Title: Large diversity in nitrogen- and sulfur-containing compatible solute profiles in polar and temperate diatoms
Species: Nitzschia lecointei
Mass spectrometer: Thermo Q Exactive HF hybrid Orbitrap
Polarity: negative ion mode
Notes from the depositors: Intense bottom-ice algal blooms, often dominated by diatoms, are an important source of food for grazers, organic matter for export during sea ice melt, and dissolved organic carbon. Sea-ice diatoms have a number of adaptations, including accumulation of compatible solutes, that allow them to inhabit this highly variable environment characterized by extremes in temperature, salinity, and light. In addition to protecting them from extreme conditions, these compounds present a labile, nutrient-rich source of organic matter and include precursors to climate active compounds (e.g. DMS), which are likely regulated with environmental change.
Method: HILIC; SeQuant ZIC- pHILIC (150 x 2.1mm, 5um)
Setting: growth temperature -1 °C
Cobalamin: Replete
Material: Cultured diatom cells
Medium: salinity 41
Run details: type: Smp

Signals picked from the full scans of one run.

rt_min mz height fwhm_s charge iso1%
1.48 186.078 1.7e5 6 - -
1.50 61.115 5.6e5 18 - -
1.50 214.080 3.2e5 43 - -
1.50 227.474 2.1e5 14 - -
1.50 89.023 9.5e4 9 - -
1.51 120.056 4.0e5 9 - -
1.51 60.979 2.1e5 21 - -
1.54 146.965 4.1e5 84 - -
1.56 60.869 5.4e5 23 - -
1.56 60.957 2.2e5 12 - -
1.58 61.027 3.0e5 37 - -
1.58 227.471 2.1e5 18 - -
1.58 164.035 1.8e5 32 - -
1.58 283.630 9.7e4 12 - -
1.62 60.974 1.7e5 12 - -
1.64 61.027 3.2e5 17 - -
1.64 206.163 1.4e5 20 - -
1.64 195.905 1.3e5 6 - -
1.65 76.969 6.6e5 14 - -
1.65 268.983 3.5e5 6 - -
1.65 474.968 2.5e5 4 - -
1.65 312.973 1.3e5 6 - -
1.68 145.051 4.3e5 5 - -
1.68 311.169 3.3e5 10 - -
1.68 297.153 2.3e5 8 - -
1.68 159.067 2.0e5 13 - -
1.68 186.078 2.0e5 5 - -
1.68 138.066 1.9e5 8 - -
1.68 118.040 1.8e5 10 - -
1.68 157.051 1.6e5 11 - -
1.68 96.056 1.4e5 9 - -
1.70 325.185 2.3e5 16 - -
1.70 60.979 2.3e5 16 - -
1.71 128.034 1.4e5 6 - -
1.73 60.967 6.1e5 4 - -
1.73 213.074 3.2e5 7 - -
1.73 61.027 2.4e5 7 - -
1.73 239.140 1.2e5 12 - -
1.74 301.218 3.8e5 5 - -
1.76 339.904 1.9e5 90 - -
1.77 665.395 6.3e5 7 1 35
1.77 253.217 4.4e5 7 - -
1.77 248.080 3.4e5 7 - -
1.77 214.080 2.8e5 51 - -
1.77 88.039 1.4e5 41 - -
1.79 60.869 5.4e5 10 - -
1.79 225.186 4.1e5 6 - -
1.79 299.202 4.0e5 6 - -
1.79 289.181 4.0e5 7 - -
1.79 322.244 3.6e5 7 - -
1.79 241.072 2.8e5 6 - -
1.79 273.187 2.3e5 6 - -
1.79 203.180 2.2e5 8 - -
1.79 240.829 1.7e5 6 - -
1.79 364.255 1.7e5 6 - -
1.80 293.176 6.3e5 12 - -
1.80 235.170 2.4e5 8 - -
1.82 269.212 7.2e5 8 1 19
1.82 329.176 6.5e5 6 - -
1.82 287.165 2.6e5 8 - -
1.82 227.468 2.2e5 15 - -
1.82 136.891 1.7e5 19 - -
1.82 129.055 1.2e5 6 - -
1.83 295.192 4.1e5 7 - -
1.83 297.171 2.8e5 6 - -
1.83 217.160 2.2e5 7 - -
1.83 223.170 1.9e5 6 - -
1.83 72.008 1.6e5 7 - -
1.83 207.139 1.5e5 4 - -
1.83 221.154 1.3e5 6 - -
1.85 61.001 4.9e5 4 - -
1.85 347.223 4.6e5 7 - -
1.85 241.181 3.0e5 8 - -
1.85 273.150 2.4e5 9 - -
1.85 215.165 2.3e5 6 - -
1.85 363.218 2.3e5 8 - -
1.85 234.064 1.8e5 9 - -
1.85 201.149 1.3e5 12 - -
1.86 307.192 6.8e5 8 - -
1.86 551.254 3.6e5 6 - -
1.86 277.181 3.2e5 4 - -
1.86 311.223 3.0e5 11 - -
1.86 549.238 2.7e5 7 - -
1.86 183.139 2.3e5 6 - -
1.86 227.465 2.3e5 23 - -
1.86 275.166 2.2e5 8 - -
1.86 319.155 1.9e5 8 - -
1.86 319.228 1.9e5 6 - -
1.88 185.154 6.1e5 9 - -
1.88 247.134 5.7e5 4 - -
1.88 134.894 5.1e5 11 - -
1.88 271.228 5.0e5 6 - -
1.88 267.197 4.0e5 11 - -
1.88 61.036 2.8e5 53 - -
1.89 547.222 5.9e5 6 1 33
1.89 265.181 5.9e5 7 1 17
1.89 359.223 5.4e5 13 1 23
1.89 435.412 2.6e5 8 - -
1.89 323.223 1.5e5 9 - -
1.91 61.017 5.2e5 8 - -
